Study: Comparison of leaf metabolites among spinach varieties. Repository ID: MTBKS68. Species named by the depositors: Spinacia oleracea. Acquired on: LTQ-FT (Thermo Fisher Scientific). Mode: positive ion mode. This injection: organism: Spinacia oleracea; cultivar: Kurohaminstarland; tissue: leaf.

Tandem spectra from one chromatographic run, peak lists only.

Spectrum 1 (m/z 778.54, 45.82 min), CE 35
378.42 8
447.88 16
500.36 100
502.44 16
505.56 11
518.28 89
529.53 8
535.21 9
578.42 10
585.34 11
595.37 14
616.37 8
630.39 16
650.23 20
654.09 8
683.68 12
688.63 10
759.62 21

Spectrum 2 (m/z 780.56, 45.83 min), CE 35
271.07 3
318.45 4
319.33 17
443.28 13
445.62 7
500.38 100
501.40 8
502.43 84
518.35 50
520.29 12
597.63 4
638.12 6
639.29 16
720.16 5
721.38 27
752.77 20

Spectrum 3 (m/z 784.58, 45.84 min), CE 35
241.17 7
448.58 11
502.42 100
504.23 25
520.34 36
522.38 26
601.54 23
709.53 30
728.23 8
766.54 19

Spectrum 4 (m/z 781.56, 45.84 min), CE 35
371.54 20
500.37 92
501.46 40
502.36 100
503.34 13
518.24 53
519.18 12
520.40 49
521.31 30
572.26 13
597.32 13
598.33 17
600.74 9
618.63 12
707.84 9
721.62 17
735.04 24
747.21 10

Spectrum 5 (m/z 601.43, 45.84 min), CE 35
203.33 6
207.12 6
209.00 7
211.20 5
221.23 19
265.35 5
285.16 6
301.25 9
367.26 4
375.35 5
387.17 6
393.35 12
421.47 4
425.26 5
491.37 25
509.41 31
565.32 12
583.39 100

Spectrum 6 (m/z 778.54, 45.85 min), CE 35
339.27 10
357.26 16
420.15 13
447.05 10
450.38 21
451.41 14
500.14 77
502.22 15
516.39 10
518.30 100
540.15 12
567.15 15
585.52 27
619.50 12
649.60 25
665.18 10
719.34 28
735.34 21

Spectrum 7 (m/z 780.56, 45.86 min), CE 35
248.41 10
338.90 16
366.23 23
449.46 5
500.34 99
502.38 100
518.32 81
519.13 5
520.21 74
596.63 22
600.53 7
608.35 9
617.53 26
638.40 25
679.98 13
736.23 12
761.31 6
762.58 16

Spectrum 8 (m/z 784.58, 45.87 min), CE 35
330.74 18
387.46 9
463.00 8
502.40 100
504.38 83
520.42 13
522.19 45
573.41 4
599.64 26
601.65 42
643.37 62
692.25 15
717.47 21
766.50 12

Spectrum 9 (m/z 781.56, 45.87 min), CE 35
333.14 28
442.52 11
500.32 40
501.41 74
502.37 100
503.45 18
518.20 15
519.36 16
520.32 62
521.21 28
597.25 34
598.58 18
609.49 57
640.13 12
664.63 9
685.31 18
700.96 14
722.28 14

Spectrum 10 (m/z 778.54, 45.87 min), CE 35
267.07 14
429.25 8
467.22 9
477.66 15
500.42 100
502.33 10
518.33 81
547.02 9
554.47 43
595.50 10
616.63 13
630.94 29
636.95 20
666.64 14
719.20 12
734.90 25
759.88 8
761.65 15

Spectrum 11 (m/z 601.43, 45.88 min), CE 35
207.32 5
221.24 27
235.27 4
265.24 4
286.21 5
301.23 6
313.25 4
375.44 7
385.31 6
393.25 14
425.29 4
435.23 4
490.78 4
491.41 26
509.37 28
527.38 5
565.45 11
583.34 100

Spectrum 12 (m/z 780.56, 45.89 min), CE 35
449.08 11
500.45 86
502.43 100
518.08 57
519.57 7
520.36 28
621.55 13
626.37 12
761.35 8

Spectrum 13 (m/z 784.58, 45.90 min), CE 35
387.57 20
453.86 54
502.38 46
504.37 50
518.98 15
519.80 11
520.55 22
522.35 32
528.54 35
601.58 12
610.29 31
643.54 100
654.71 6
655.40 37
704.63 29
720.38 31
766.44 19

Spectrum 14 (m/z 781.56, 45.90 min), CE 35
441.48 56
453.23 17
500.45 22
501.41 100
502.45 97
503.48 52
506.41 5
518.39 48
519.76 33
520.56 82
521.29 79
544.98 15
609.71 12
642.43 40
680.90 19
689.82 59
722.54 7
763.12 13

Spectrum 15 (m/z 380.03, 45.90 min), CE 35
311.28 10
311.96 100

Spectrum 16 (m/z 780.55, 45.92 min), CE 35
471.38 14
500.39 53
502.29 100
504.32 9
518.34 90
520.35 77
595.00 13
596.52 17
597.49 26
608.45 79
737.05 31
744.69 9

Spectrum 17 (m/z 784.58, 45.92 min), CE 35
349.08 38
386.98 21
448.26 8
479.17 5
502.35 47
504.26 100
520.55 27
522.60 41
573.58 9
575.34 5
589.55 4
611.21 3
630.28 8
643.43 23
755.36 6
765.36 16

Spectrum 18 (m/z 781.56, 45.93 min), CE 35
455.16 14
457.10 19
486.03 12
500.33 29
501.10 100
502.31 23
503.39 25
518.31 73
519.17 19
520.43 57
521.30 12
597.21 14
619.74 18
644.39 16
660.68 27
721.88 24
722.81 12
752.78 22

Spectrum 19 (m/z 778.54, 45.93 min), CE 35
312.96 7
379.10 9
454.13 8
500.36 100
503.40 4
518.27 22
533.95 7
577.25 4
595.46 11
719.07 9
726.07 7
731.92 6
735.24 6
745.54 7

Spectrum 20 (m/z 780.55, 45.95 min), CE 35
377.79 6
424.26 10
500.28 100
502.47 65
518.13 5
520.25 9
597.63 16
599.49 6
762.45 29

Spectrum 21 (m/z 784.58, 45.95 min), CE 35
387.32 35
500.24 10
501.17 11
502.23 100
504.39 43
520.25 25
520.89 8
521.95 38
522.58 41
544.05 7
573.01 14
599.27 5
601.38 5
618.39 9
643.10 42
643.87 5
725.07 20
766.33 35

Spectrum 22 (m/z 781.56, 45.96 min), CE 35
453.14 32
500.38 100
501.68 27
502.49 96
503.64 26
520.43 20
521.60 13
570.02 7
597.03 13
598.41 28
641.68 8
659.38 10
669.70 11
681.54 20
721.36 8

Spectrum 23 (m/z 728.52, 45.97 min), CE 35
422.28 5
434.23 4
450.36 4
468.21 9
500.34 20
525.54 4
545.41 3
573.40 100
586.47 11
587.46 45
657.16 3
665.18 3
681.32 16
682.57 25
687.33 30

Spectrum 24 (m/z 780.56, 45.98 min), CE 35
441.19 5
464.21 15
500.34 100
502.33 38
518.49 16
520.11 9
597.26 41
608.41 11
619.57 7
638.69 46
720.43 12
728.42 24
762.20 23
765.02 24

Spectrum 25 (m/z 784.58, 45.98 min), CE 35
317.13 16
369.51 82
387.35 68
498.31 76
502.31 78
504.34 100
583.12 49
630.29 25
643.73 15
695.67 25
704.41 28

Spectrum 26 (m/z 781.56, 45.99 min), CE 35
500.54 100
501.69 77
502.56 17
503.41 55
518.31 94
520.37 57
521.19 84
572.38 14
641.56 24
664.26 22
721.08 25
759.99 22

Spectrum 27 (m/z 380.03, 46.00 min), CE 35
311.87 100

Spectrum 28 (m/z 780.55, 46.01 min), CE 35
354.00 44
372.14 20
453.23 15
496.85 8
500.40 100
501.84 44
502.48 26
518.37 32
520.37 61
596.99 4
597.71 5
608.51 16
618.64 23
702.94 24
721.18 5
737.26 11
747.39 6
750.87 20

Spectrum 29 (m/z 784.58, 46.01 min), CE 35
299.60 13
309.45 16
387.37 15
500.90 10
502.39 97
504.45 100
520.44 89
522.41 62
595.05 12
598.36 19
601.60 27
643.42 86
644.26 19
661.87 39
671.90 11
680.37 10
738.31 10
751.22 19

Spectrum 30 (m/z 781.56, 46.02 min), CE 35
309.16 6
443.50 18
455.35 10
470.92 10
500.32 100
501.69 35
502.42 31
503.14 14
518.26 15
520.30 27
521.37 49
553.44 33
598.51 7
702.34 8
759.53 6
763.60 50

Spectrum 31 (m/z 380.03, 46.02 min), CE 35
311.87 100

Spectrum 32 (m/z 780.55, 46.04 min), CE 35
305.53 12
456.97 3
492.37 35
500.43 96
502.19 39
518.35 40
520.37 100
577.49 33
597.50 7
736.91 12

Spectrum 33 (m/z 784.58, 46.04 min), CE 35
294.33 20
319.52 22
383.48 17
387.26 16
431.67 6
443.41 7
502.32 81
504.16 100
520.39 64
522.31 43
601.46 8
625.45 21
629.24 17
643.33 36
738.12 17
741.83 22
766.74 26
768.53 26

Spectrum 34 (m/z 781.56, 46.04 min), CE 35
351.37 6
451.41 12
469.54 10
500.24 93
501.28 27
502.41 100
503.31 33
518.23 56
519.95 66
520.66 40
521.39 18
550.14 9
597.52 23
598.58 7
634.02 15
640.77 9
721.27 17
759.45 12

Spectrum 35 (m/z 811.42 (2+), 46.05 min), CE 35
666.31 12
680.19 39
680.96 20
722.82 11
728.07 5
736.92 100
737.91 4
788.22 10
788.84 7
793.55 11
1065.39 3
1066.54 6
1164.55 6
1165.52 13
1166.49 4
1221.63 4
1222.56 5
1223.57 3

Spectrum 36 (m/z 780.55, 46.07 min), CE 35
446.23 12
459.21 21
500.52 48
502.45 100
510.32 30
519.11 24
520.42 21
545.54 27
597.41 22
616.75 18
641.30 8

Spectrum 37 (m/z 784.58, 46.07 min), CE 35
272.99 38
319.26 20
351.29 12
387.15 19
393.94 21
502.50 68
504.22 100
520.13 16
520.86 29
522.38 22
597.14 11
601.58 64
638.44 13
643.32 100
654.02 12
686.90 42
696.41 35
741.07 21

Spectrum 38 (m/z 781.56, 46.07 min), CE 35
443.46 17
500.15 44
501.40 29
502.15 100
503.36 97
504.25 13
518.19 61
520.32 73
521.60 9
554.06 61
569.97 13
597.43 61
598.28 8
599.00 15
600.34 20
609.44 19
722.34 40
763.10 91

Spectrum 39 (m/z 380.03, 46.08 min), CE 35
311.91 100

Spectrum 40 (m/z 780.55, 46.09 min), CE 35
296.63 8
413.27 3
430.88 6
443.35 10
500.38 49
502.27 64
518.25 35
520.37 100
548.51 7
608.56 22
617.84 24
640.64 22
661.94 5
720.74 14
721.43 18

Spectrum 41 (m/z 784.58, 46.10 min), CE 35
338.43 10
387.40 31
452.99 7
502.33 100
503.97 75
504.62 10
520.24 24
522.31 67
601.43 22
643.14 59
643.86 20
657.95 15
667.55 20
673.67 17
731.42 7
738.50 13
740.48 13
766.09 7

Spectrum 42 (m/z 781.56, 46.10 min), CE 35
239.33 12
451.57 4
453.28 5
493.39 14
500.46 41
501.35 47
502.28 53
503.42 17
518.41 30
520.19 100
520.95 12
521.65 18
597.51 33
598.79 9
609.38 5
638.95 5
640.50 5
721.31 9

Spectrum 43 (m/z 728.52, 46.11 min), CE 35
377.22 16
436.28 4
450.44 10
468.30 7
500.38 19
501.49 4
573.37 100
582.37 8
587.50 24
599.19 4
681.54 10
682.61 11
685.61 6
696.60 10
710.34 3

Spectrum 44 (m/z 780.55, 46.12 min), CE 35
319.23 8
335.27 16
441.53 19
454.66 24
455.38 8
481.28 23
500.15 60
500.76 10
502.30 61
518.33 100
520.20 47
597.52 38
608.35 11
639.40 36
663.53 11
720.22 8
721.69 21
734.27 8

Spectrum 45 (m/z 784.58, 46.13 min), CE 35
317.59 11
387.36 15
389.49 11
472.19 12
502.45 88
503.57 17
504.45 100
520.12 88
522.15 26
553.35 88
577.53 12
601.57 11
604.60 13
642.44 13
643.48 65
686.59 8
760.85 8
765.47 16

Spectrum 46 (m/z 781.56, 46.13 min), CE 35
315.31 23
443.44 23
479.18 11
500.21 48
501.25 47
502.32 52
505.08 17
518.10 90
520.23 100
521.00 28
531.45 21
577.21 20
597.32 25
598.39 14
621.21 25
721.54 14
737.41 15
763.27 71

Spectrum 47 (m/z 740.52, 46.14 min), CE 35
599.48 100

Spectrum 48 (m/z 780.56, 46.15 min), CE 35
322.39 5
328.71 20
347.53 28
440.42 13
473.60 8
500.26 61
502.33 48
503.47 4
518.68 38
520.41 100
597.76 36
639.26 39
671.18 12
682.40 6
697.10 5
721.10 18
736.35 27

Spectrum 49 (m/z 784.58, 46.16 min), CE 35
369.24 20
387.17 9
502.50 100
503.30 31
504.43 57
505.64 14
506.33 6
519.97 21
520.64 29
521.74 34
522.37 30
600.60 15
601.67 13
643.50 43
686.87 15
712.41 7
725.35 11
766.46 15

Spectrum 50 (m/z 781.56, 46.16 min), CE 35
365.24 8
386.21 8
473.42 9
500.39 100
501.36 31
502.28 70
503.29 38
518.59 45
519.74 10
520.41 43
521.35 25
618.86 23
640.39 9
641.45 13
689.37 7
712.04 7
749.34 9
754.60 21

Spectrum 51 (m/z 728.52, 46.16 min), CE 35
263.36 8
313.20 4
335.44 5
435.27 4
441.49 5
450.39 3
500.46 23
502.49 3
573.38 100
587.56 15
599.39 9
681.59 14
682.63 31
684.57 4
687.55 17
692.57 5
710.63 17
721.44 4

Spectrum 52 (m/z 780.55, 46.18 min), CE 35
453.44 16
454.47 38
500.43 36
502.34 41
518.45 26
520.26 46
597.67 8
608.31 69
639.48 100
695.40 8
752.12 34

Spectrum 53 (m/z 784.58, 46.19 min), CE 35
387.27 92
457.05 35
502.41 76
504.40 89
520.22 81
521.94 56
522.55 33
601.22 31
628.05 60
643.29 100
762.67 21

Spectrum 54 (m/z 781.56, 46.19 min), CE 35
340.23 9
455.08 20
500.47 100
501.43 14
502.35 62
503.50 26
518.40 44
519.59 22
520.29 80
521.34 18
553.37 18
597.55 17
598.56 12
639.34 8
641.52 9
719.85 11
721.41 12
738.15 9

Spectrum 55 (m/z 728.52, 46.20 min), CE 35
234.29 7
239.41 4
450.06 5
450.71 9
467.86 10
468.49 7
500.33 22
545.71 4
573.48 100
587.40 24
599.44 7
669.29 5
681.54 7
682.41 26
684.83 7
687.30 9
701.22 4
710.31 18

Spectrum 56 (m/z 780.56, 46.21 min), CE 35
441.46 9
453.40 12
500.41 17
501.31 19
502.32 100
518.47 34
520.43 25
597.47 7
608.71 4
638.98 7
762.06 5

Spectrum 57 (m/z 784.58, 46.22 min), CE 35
301.29 9
319.35 7
387.48 16
502.21 100
504.45 39
520.37 51
522.34 21
595.48 10
599.63 8
601.68 7
642.20 4
643.58 64
724.16 7
731.84 33

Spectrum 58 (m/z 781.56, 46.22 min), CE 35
366.58 7
407.44 38
425.47 8
446.20 7
462.60 15
500.25 39
502.42 77
503.20 6
518.24 100
519.31 24
520.90 7
555.44 8
600.23 8
615.10 9
657.70 9
671.56 13
721.25 9
735.53 18

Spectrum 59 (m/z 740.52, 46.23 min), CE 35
599.38 100

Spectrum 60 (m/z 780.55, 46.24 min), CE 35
223.21 27
356.93 12
367.65 17
500.32 41
502.56 33
518.15 35
520.40 100
554.05 90
567.88 18
576.37 12
596.46 15
597.45 22
639.25 23
680.31 13
743.96 13

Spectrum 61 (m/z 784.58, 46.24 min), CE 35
387.30 13
502.41 27
504.39 45
520.39 15
522.42 54
601.27 10
612.31 6
622.51 8
643.54 100
695.57 13
741.20 6

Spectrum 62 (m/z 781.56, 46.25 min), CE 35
453.30 18
479.29 21
500.41 56
501.25 90
502.28 77
504.57 54
518.27 46
519.40 31
520.37 100
521.42 32
597.46 21
600.12 11
683.71 10
710.61 11
721.26 13
725.56 12
737.61 24
762.61 14

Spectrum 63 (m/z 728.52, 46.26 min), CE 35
450.42 34
453.13 4
468.39 18
500.19 8
502.31 3
513.39 4
518.34 7
545.68 5
573.47 100
587.08 18
682.18 38
682.94 4
705.04 3
710.47 12
711.20 6

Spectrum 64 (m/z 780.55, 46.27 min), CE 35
500.27 93
502.19 100
518.48 46
520.29 13
597.60 17
599.76 3
639.28 14
682.07 5
697.62 11
758.81 8

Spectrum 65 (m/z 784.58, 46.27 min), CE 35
263.26 27
287.21 9
313.56 21
319.45 23
327.16 31
387.23 33
467.51 10
475.15 20
485.45 15
502.48 100
504.07 35
520.49 37
522.48 32
590.63 7
643.31 58
655.62 7
663.48 41
741.28 17

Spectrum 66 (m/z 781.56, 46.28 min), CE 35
336.11 27
384.28 15
446.81 25
491.43 41
500.24 79
502.02 30
503.38 62
504.46 36
507.97 24
518.54 34
520.28 28
521.26 100
597.56 59
670.83 31
690.67 21
721.55 39
722.44 18
727.85 14

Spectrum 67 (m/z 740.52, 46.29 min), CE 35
599.38 100

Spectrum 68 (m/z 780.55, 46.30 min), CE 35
281.99 5
336.16 5
442.85 13
469.24 12
500.46 39
502.49 67
505.04 16
520.15 100
597.52 13
601.16 4
622.76 13
626.47 14
649.02 25
697.32 7
730.96 53
744.19 8
758.26 11

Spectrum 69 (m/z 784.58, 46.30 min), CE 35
258.17 18
282.91 6
387.21 14
500.40 8
502.43 81
504.43 80
520.31 34
522.31 55
595.24 11
598.31 6
601.38 52
631.69 7
640.32 14
641.18 14
643.46 100
654.32 8
740.93 4

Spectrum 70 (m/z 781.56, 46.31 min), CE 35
500.36 98
501.44 35
502.39 100
503.23 28
518.30 14
519.35 43
520.51 74
521.31 14
531.43 21
588.49 9
597.51 13
599.57 16
622.13 17
639.69 41
689.44 9
697.66 31
721.63 15
764.98 8

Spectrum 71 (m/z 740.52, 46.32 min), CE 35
599.48 100

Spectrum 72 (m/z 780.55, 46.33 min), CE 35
418.95 15
425.31 62
443.43 18
455.28 42
500.44 100
502.46 47
518.30 66
520.48 69
553.78 96
557.78 29
595.07 33
597.56 17
599.68 64
620.61 53
638.07 46
639.16 56
659.53 42
697.27 11

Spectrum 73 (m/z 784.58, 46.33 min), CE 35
387.23 43
446.26 8
466.50 8
502.42 40
504.41 89
519.72 9
520.52 63
522.32 54
559.07 13
591.19 12
599.67 7
601.58 11
643.51 100
644.37 13
645.68 10
654.33 9
678.08 8
766.07 15

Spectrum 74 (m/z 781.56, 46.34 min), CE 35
442.18 11
500.24 24
501.35 3
502.42 7
503.49 4
518.16 34
519.47 26
520.35 13
521.41 100
592.53 9
597.26 7
599.19 11
609.12 17
627.42 3
640.42 20
669.30 6
758.15 17
759.98 29
